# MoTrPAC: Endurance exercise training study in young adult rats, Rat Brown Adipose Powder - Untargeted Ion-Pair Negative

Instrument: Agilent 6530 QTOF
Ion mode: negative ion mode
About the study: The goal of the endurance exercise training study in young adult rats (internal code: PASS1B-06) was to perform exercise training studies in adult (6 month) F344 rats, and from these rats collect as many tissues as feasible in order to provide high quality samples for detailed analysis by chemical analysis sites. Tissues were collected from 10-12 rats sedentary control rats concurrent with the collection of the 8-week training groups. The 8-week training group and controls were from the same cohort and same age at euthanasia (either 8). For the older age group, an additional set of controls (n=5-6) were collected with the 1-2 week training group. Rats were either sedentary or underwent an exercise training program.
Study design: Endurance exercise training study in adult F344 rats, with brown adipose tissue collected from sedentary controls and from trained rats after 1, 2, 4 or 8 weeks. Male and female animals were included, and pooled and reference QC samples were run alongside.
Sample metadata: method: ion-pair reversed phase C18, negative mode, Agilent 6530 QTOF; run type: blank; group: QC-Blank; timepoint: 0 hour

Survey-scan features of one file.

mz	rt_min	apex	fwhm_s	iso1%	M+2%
415.015	13.06	2.5e3	23	-	-
336.995	13.06	2.0e3	12	-	-
530.029	13.06	2.0e3	39	-	-
541.030	13.07	3.6e3	16	-	-
343.260	13.07	3.4e3	7	-	-
507.027	13.07	3.1e3	24	-	-
525.031	13.07	3.1e3	40	-	-
475.016	13.07	3.0e3	17	-	-
751.046	13.07	2.7e3	9	-	-
614.027	13.07	2.4e3	12	-	-
558.029	13.07	2.1e3	28	-	-
343.003	13.07	1.6e3	6	-	-
531.022	13.09	4.3e3	56	-	-
555.029	13.09	2.9e3	17	-	-
461.019	13.09	2.9e3	23	-	-
421.007	13.09	2.5e3	18	-	-
373.006	13.09	2.5e3	9	-	-
325.010	13.09	2.2e3	5	-	-
395.006	13.09	2.2e3	18	-	-
374.997	13.09	2.1e3	32	-	-
556.021	13.09	1.9e3	11	-	-
664.047	13.09	1.8e3	11	-	-
393.001	13.09	1.7e3	15	-	-
401.338	13.11	4.1e3	6	-	-
511.022	13.11	3.9e3	26	-	-
573.027	13.11	3.4e3	11	-	-
332.182	13.11	3.3e3	5	-	-
479.025	13.11	3.0e3	9	-	-
453.008	13.11	3.0e3	27	-	-
451.015	13.11	2.9e3	12	-	-
413.009	13.11	2.5e3	32	-	-
604.034	13.11	2.3e3	24	-	-
356.998	13.11	2.3e3	27	-	-
622.040	13.11	2.2e3	19	-	-
542.032	13.11	2.1e3	25	-	-
339.005	13.11	1.8e3	14	-	-
496.029	13.11	1.6e3	13	-	-
385.271	13.12	4.4e3	8	33	-
713.034	13.12	2.8e3	14	-	-
395.014	13.12	2.3e3	18	-	-
767.051	13.12	2.3e3	7	-	-
550.028	13.12	2.2e3	11	-	-
638.047	13.12	1.9e3	5	-	-
520.020	13.12	1.8e3	53	-	-
680.032	13.12	1.7e3	9	-	-
513.027	13.14	4.2e3	45	-	-
631.025	13.14	3.7e3	7	55	-
445.010	13.14	3.2e3	26	-	-
485.018	13.14	3.1e3	20	-	-
419.003	13.14	2.4e3	29	-	-
518.017	13.14	2.2e3	34	-	-
812.008	13.14	1.8e3	26	-	-
670.037	13.14	1.7e3	21	-	-
286.995	13.14	1.7e3	19	-	-
305.021	13.14	1.5e3	7	-	-
579.031	13.16	4.2e3	31	-	-
741.039	13.16	4.1e3	20	-	-
533.030	13.16	4.0e3	27	-	-
497.019	13.16	3.6e3	46	-	-
523.019	13.16	3.5e3	17	-	-
401.007	13.16	3.1e3	41	-	-
512.023	13.16	2.3e3	31	-	-
558.038	13.16	1.9e3	27	-	-
348.994	13.16	1.7e3	20	-	-
504.014	13.16	1.7e3	11	-	-
668.036	13.16	1.7e3	21	-	-
549.021	13.17	4.3e3	54	-	-
531.029	13.17	3.7e3	19	-	-
577.032	13.17	3.6e3	40	-	-
655.040	13.17	3.4e3	29	-	-
681.038	13.17	3.2e3	12	-	-
560.033	13.17	2.5e3	53	-	-
833.045	13.17	2.0e3	15	-	-
411.006	13.17	1.9e3	16	-	-
679.035	13.19	3.9e3	8	-	-
375.179	13.19	3.4e3	6	-	-
553.026	13.19	3.4e3	16	-	-
467.018	13.19	3.2e3	54	-	-
493.022	13.19	2.7e3	15	-	-
425.010	13.19	2.5e3	37	-	-
803.043	13.19	2.4e3	17	-	-
475.086	13.19	2.2e3	8	-	-
536.013	13.19	2.0e3	29	-	-
911.022	13.19	1.7e3	13	-	-
647.039	13.21	3.9e3	19	-	-
427.007	13.21	2.4e3	28	-	-
606.036	13.21	2.1e3	19	-	-
544.035	13.21	1.9e3	9	-	-
552.028	13.22	2.8e3	22	-	-
596.038	13.22	2.8e3	19	-	-
586.031	13.22	1.8e3	20	-	-
758.048	13.22	1.7e3	19	-	-
881.046	13.22	1.7e3	12	-	-
366.999	13.22	1.5e3	5	-	-
571.029	13.24	3.7e3	34	-	-
527.021	13.24	3.5e3	9	47	-
576.036	13.24	3.0e3	16	-	-
791.044	13.24	2.7e3	12	-	-
437.008	13.24	2.6e3	16	-	-
578.042	13.24	2.3e3	9	-	-
819.046	13.24	2.3e3	18	-	-
405.006	13.24	2.1e3	12	-	-
381.004	13.24	2.1e3	12	-	-
538.026	13.24	2.1e3	9	-	-
397.011	13.24	2.1e3	18	-	-
839.042	13.24	1.9e3	10	-	-
861.057	13.24	1.9e3	34	-	-
675.043	13.26	4.3e3	8	-	-
575.029	13.26	4.2e3	34	-	-
593.033	13.26	4.1e3	36	-	-
501.020	13.26	3.4e3	20	-	-
743.047	13.26	3.3e3	15	-	-
737.040	13.26	3.1e3	25	-	-
596.031	13.26	2.7e3	30	-	-
463.012	13.26	2.5e3	23	-	-
618.026	13.26	2.1e3	6	-	-
742.040	13.26	2.0e3	7	-	-
826.023	13.26	2.0e3	33	-	-
512.021	13.26	1.9e3	12	-	-
760.042	13.26	1.7e3	7	-	-
885.052	13.26	1.6e3	18	-	-
623.036	13.27	4.0e3	36	-	-
517.021	13.27	3.8e3	33	-	-
703.045	13.27	3.7e3	34	-	-
695.040	13.27	3.5e3	28	56	-
491.010	13.27	3.4e3	13	-	-
383.011	13.27	2.3e3	40	-	-
568.014	13.27	2.2e3	6	-	-
825.052	13.27	2.1e3	23	-	-
841.052	13.27	2.0e3	23	-	-
863.059	13.27	1.7e3	29	-	-
641.036	13.29	4.5e3	54	-	-
473.012	13.29	4.1e3	51	-	-
635.036	13.29	3.7e3	38	-	-
545.029	13.29	3.6e3	58	58	-
799.047	13.29	2.5e3	31	64	-
566.029	13.29	2.3e3	36	-	-
417.004	13.29	2.0e3	21	-	-
554.017	13.29	1.8e3	11	-	-
847.048	13.29	1.6e3	20	-	-
899.030	13.29	1.6e3	54	-	-
780.046	13.29	1.5e3	10	-	-
517.014	13.31	4.6e3	26	-	-
577.025	13.31	4.2e3	28	-	-
653.037	13.31	3.8e3	46	58	-
483.018	13.31	3.5e3	4	-	-
767.046	13.31	3.3e3	43	-	-
632.028	13.31	2.9e3	38	-	-
809.043	13.31	2.8e3	32	-	-
479.014	13.31	2.7e3	29	-	-
413.003	13.31	2.7e3	17	-	-
578.034	13.31	2.6e3	48	-	-
823.049	13.31	2.5e3	53	-	-
532.023	13.31	2.5e3	32	-	-
431.005	13.31	2.4e3	14	-	-
648.030	13.31	2.3e3	12	-	-
574.020	13.31	2.2e3	29	-	-
1080.951	13.31	1.8e3	40	-	-
766.063	13.31	1.6e3	7	-	-
390.001	13.31	1.5e3	14	-	-
655.034	13.32	4.5e3	31	-	-
713.034	13.32	4.2e3	43	-	-
607.033	13.32	4.2e3	52	-	-
735.047	13.32	4.0e3	48	-	-
489.015	13.32	3.6e3	22	-	-
621.034	13.32	3.5e3	60	58	-
731.040	13.32	3.3e3	49	-	-
477.016	13.32	3.2e3	28	-	-
459.010	13.32	2.8e3	43	-	-
548.027	13.32	2.4e3	35	-	-
570.029	13.32	2.3e3	44	-	-
706.046	13.32	2.2e3	22	-	-
415.008	13.32	2.0e3	20	-	-
62.986	13.32	1.7e3	19	-	-
853.045	13.32	1.7e3	4	-	-
857.046	13.32	1.7e3	27	-	-
611.032	13.34	4.5e3	56	-	-
561.023	13.34	4.3e3	28	52	-
519.019	13.34	4.2e3	24	-	-
685.041	13.34	4.1e3	40	-	-
649.034	13.34	3.8e3	32	-	-
529.025	13.34	3.8e3	22	-	-
723.041	13.34	3.7e3	56	-	-
737.047	13.34	3.4e3	19	-	-
610.036	13.34	3.3e3	46	-	-
525.017	13.34	3.2e3	30	-	-
485.011	13.34	3.2e3	14	-	-
666.036	13.34	3.0e3	13	-	-
471.015	13.34	2.9e3	18	-	-
467.010	13.34	2.7e3	18	45	-
538.017	13.34	2.3e3	25	-	-
688.042	13.34	2.2e3	27	-	-
496.306	13.34	2.1e3	9	-	-
865.055	13.34	2.1e3	30	-	-
358.198	13.34	1.9e3	21	-	-
395.002	13.34	1.8e3	12	-	-
675.036	13.36	4.6e3	33	-	-
567.019	13.36	4.1e3	54	-	-
605.027	13.36	4.0e3	14	-	-
543.027	13.36	3.9e3	69	-	-
585.029	13.36	3.6e3	38	-	-
503.014	13.36	3.6e3	42	-	-
501.011	13.36	3.2e3	19	-	-
457.014	13.36	2.9e3	21	-	-
550.020	13.36	2.7e3	50	-	-
443.009	13.36	2.7e3	27	-	-
740.049	13.36	2.5e3	50	-	-
696.038	13.36	2.4e3	7	-	-
518.013	13.36	2.3e3	16	-	-
772.046	13.36	1.5e3	14	-	-
691.039	13.37	4.4e3	51	-	-
591.029	13.37	3.9e3	61	-	-
743.043	13.37	3.8e3	37	-	-
670.039	13.37	3.4e3	25	-	-
475.006	13.37	2.8e3	26	-	-
514.017	13.37	2.6e3	14	-	-
813.042	13.37	2.6e3	24	-	-
594.034	13.37	2.5e3	52	-	-
590.032	13.37	2.4e3	24	-	-
714.038	13.37	2.3e3	13	-	-
811.045	13.37	2.3e3	62	-	-
855.061	13.37	2.1e3	31	-	-
433.015	13.37	2.1e3	7	-	-
1039.230	13.37	1.7e3	48	-	-
524.014	13.37	1.7e3	34	-	-
859.063	13.37	1.6e3	6	-	-
681.031	13.39	4.3e3	55	-	-
749.051	13.39	3.9e3	30	51	93
753.048	13.39	3.6e3	35	-	-
535.017	13.39	3.6e3	29	-	-
557.018	13.39	3.4e3	14	-	-
777.051	13.39	3.2e3	29	-	-
634.034	13.39	3.0e3	22	-	-
837.048	13.39	2.4e3	25	-	-
678.037	13.39	2.3e3	28	-	-
403.005	13.39	1.6e3	12	-	-
697.039	13.41	4.5e3	47	-	-
705.039	13.41	4.0e3	51	-	-
687.041	13.41	3.8e3	42	-	-
541.021	13.41	3.6e3	21	-	-
777.040	13.41	3.5e3	25	-	-
769.046	13.41	3.4e3	60	-	-
676.044	13.41	3.3e3	42	-	-
439.005	13.41	2.8e3	29	-	-
582.028	13.41	2.5e3	47	-	-
811.057	13.41	2.5e3	27	-	-
700.040	13.41	2.4e3	18	-	-
758.040	13.41	1.8e3	20	-	-
316.987	13.41	1.6e3	7	-	-
709.039	13.42	4.4e3	53	-	-
565.022	13.42	4.3e3	33	-	-
739.043	13.42	4.2e3	40	-	-
487.013	13.42	3.4e3	20	-	-
539.019	13.42	3.3e3	37	-	-
805.049	13.42	3.3e3	46	-	-
638.030	13.42	2.7e3	22	-	-
815.049	13.42	2.5e3	47	-	-
624.036	13.42	2.4e3	36	-	-
843.050	13.42	2.3e3	54	-	-
534.019	13.42	2.2e3	24	-	-
732.052	13.42	2.1e3	23	-	-
837.057	13.42	2.0e3	23	-	-
792.055	13.42	1.7e3	12	-	-
1124.209	13.42	1.6e3	19	-	-
502.014	13.42	1.6e3	13	-	-
711.040	13.44	4.2e3	39	-	-
609.032	13.44	4.2e3	49	-	-
733.042	13.44	4.1e3	42	-	-
692.051	13.44	2.7e3	39	-	-
483.012	13.44	2.7e3	13	-	-
636.037	13.44	2.4e3	14	-	-
606.028	13.44	2.4e3	8	-	-
839.055	13.44	2.2e3	30	-	-
853.053	13.44	2.0e3	5	-	-
544.030	13.44	1.7e3	7	-	-
911.024	13.44	1.6e3	8	-	-
875.061	13.44	1.6e3	23	-	-
617.028	13.46	4.5e3	49	46	-
707.038	13.46	3.9e3	49	-	-
755.045	13.46	3.7e3	49	-	-
511.017	13.46	3.4e3	23	-	-
628.040	13.46	3.3e3	20	-	-
614.031	13.46	3.3e3	43	-	-
656.048	13.46	3.0e3	49	-	-
352.245	13.46	2.9e3	6	-	-
807.050	13.46	2.8e3	42	54	-
598.035	13.46	2.8e3	15	-	-
692.040	13.46	2.8e3	17	-	-
795.044	13.46	2.8e3	41	55	105
588.027	13.46	2.7e3	29	-	-
608.037	13.46	2.7e3	32	-	-
835.058	13.46	2.4e3	33	-	-
869.059	13.46	2.4e3	36	-	-
442.292	13.46	2.3e3	5	-	-
849.047	13.46	2.1e3	30	-	-
788.058	13.46	1.7e3	15	-	-
873.055	13.46	1.7e3	21	-	-
542.028	13.46	1.6e3	6	-	-
603.032	13.47	4.4e3	43	47	-
687.029	13.47	3.8e3	29	-	-
495.013	13.47	3.4e3	40	-	-
662.039	13.47	2.7e3	38	-	-
576.028	13.47	2.7e3	22	-	-
821.047	13.47	2.6e3	34	61	-
847.060	13.47	2.6e3	12	-	-
732.043	13.47	2.6e3	18	-	-
833.054	13.47	2.5e3	21	-	-
714.048	13.47	2.4e3	7	-	-
570.018	13.47	2.4e3	28	-	-
568.019	13.47	2.2e3	43	-	-
624.045	13.47	2.1e3	9	-	-
830.057	13.47	1.9e3	27	-	-
585.328	13.47	1.8e3	4	-	-
896.985	13.47	1.7e3	21	-	-
305.022	13.47	1.6e3	24	-	-
128.950	13.47	1.5e3	6	-	-
555.355	13.49	4.5e3	5	-	-
573.012	13.49	4.3e3	25	-	-
717.045	13.49	3.8e3	40	-	-
771.047	13.49	3.6e3	38	-	-
699.035	13.49	3.4e3	53	-	-
571.020	13.49	3.3e3	17	-	-
521.016	13.49	3.1e3	39	-	-
608.033	13.49	2.6e3	26	-	-
817.050	13.49	2.4e3	47	-	-
827.039	13.49	2.3e3	11	-	-
831.049	13.49	2.2e3	36	-	-
877.056	13.49	1.9e3	34	-	-
362.230	13.49	1.7e3	7	-	-
867.052	13.49	1.6e3	14	-	-
637.026	13.51	4.4e3	46	-	-
673.040	13.51	4.3e3	45	-	-
607.026	13.51	3.6e3	8	-	-
791.049	13.51	3.2e3	38	-	-
749.044	13.51	3.1e3	27	-	-
660.039	13.51	2.9e3	57	-	-
781.049	13.51	2.8e3	36	74	-
644.039	13.51	2.8e3	33	-	-
471.007	13.51	2.8e3	17	-	-
793.050	13.51	2.7e3	48	-	-
640.040	13.51	2.7e3	44	-	-
469.008	13.51	2.6e3	21	-	-
686.042	13.51	2.5e3	38	-	-
752.050	13.51	2.4e3	28	-	-
445.003	13.51	2.2e3	16	-	-
849.060	13.51	1.9e3	27	-	-
437.000	13.51	1.8e3	6	-	-
759.041	13.52	3.9e3	50	67	-
773.048	13.52	3.7e3	41	-	-
704.042	13.52	2.7e3	25	-	-
499.009	13.52	2.6e3	18	-	-
682.034	13.52	2.5e3	43	-	-
672.048	13.52	2.5e3	13	-	-
813.057	13.52	2.4e3	30	-	-
817.063	13.52	2.4e3	13	-	-
668.037	13.52	2.4e3	20	-	-
794.054	13.52	2.3e3	32	-	-
564.023	13.52	2.2e3	16	-	-
845.057	13.52	2.0e3	27	-	-
558.031	13.52	1.8e3	8	-	-
881.063	13.52	1.8e3	18	-	-
838.062	13.52	1.6e3	18	-	-
741.043	13.54	4.3e3	41	-	-
623.027	13.54	4.1e3	18	-	-
777.043	13.54	3.6e3	18	-	-
745.039	13.54	3.5e3	43	-	-
531.016	13.54	3.1e3	18	-	-
612.036	13.54	2.8e3	24	-	-
630.034	13.54	2.8e3	47	-	-
819.055	13.54	2.6e3	29	-	-
734.049	13.54	2.6e3	42	-	-
481.007	13.54	2.5e3	10	-	-
825.055	13.54	2.4e3	22	-	-
750.059	13.54	2.3e3	6	-	-
600.029	13.54	2.3e3	17	-	-
841.052	13.54	2.3e3	26	-	-
435.002	13.54	2.1e3	12	-	-
552.019	13.54	2.0e3	12	-	-
796.056	13.54	2.0e3	28	-	-
857.064	13.54	1.7e3	17	-	-
683.035	13.56	4.5e3	48	59	-
700.033	13.56	2.9e3	9	-	-
666.041	13.56	2.9e3	35	-	-
712.040	13.56	2.9e3	11	-	-
744.052	13.56	2.8e3	11	-	-
801.053	13.56	2.7e3	31	76	108
738.048	13.56	2.6e3	36	-	-
626.037	13.56	2.6e3	54	-	-
485.013	13.56	2.4e3	15	-	-
430.998	13.56	2.3e3	15	-	-
829.054	13.56	2.2e3	45	-	-
548.013	13.56	2.0e3	13	-	-
851.055	13.56	1.8e3	24	-	-
800.063	13.56	1.8e3	19	-	-
747.044	13.57	4.2e3	39	60	-
669.031	13.57	4.2e3	57	-	-
529.014	13.57	3.7e3	22	-	-
789.046	13.57	3.4e3	44	-	-
757.045	13.57	3.4e3	50	-	-
761.042	13.57	3.2e3	44	-	-
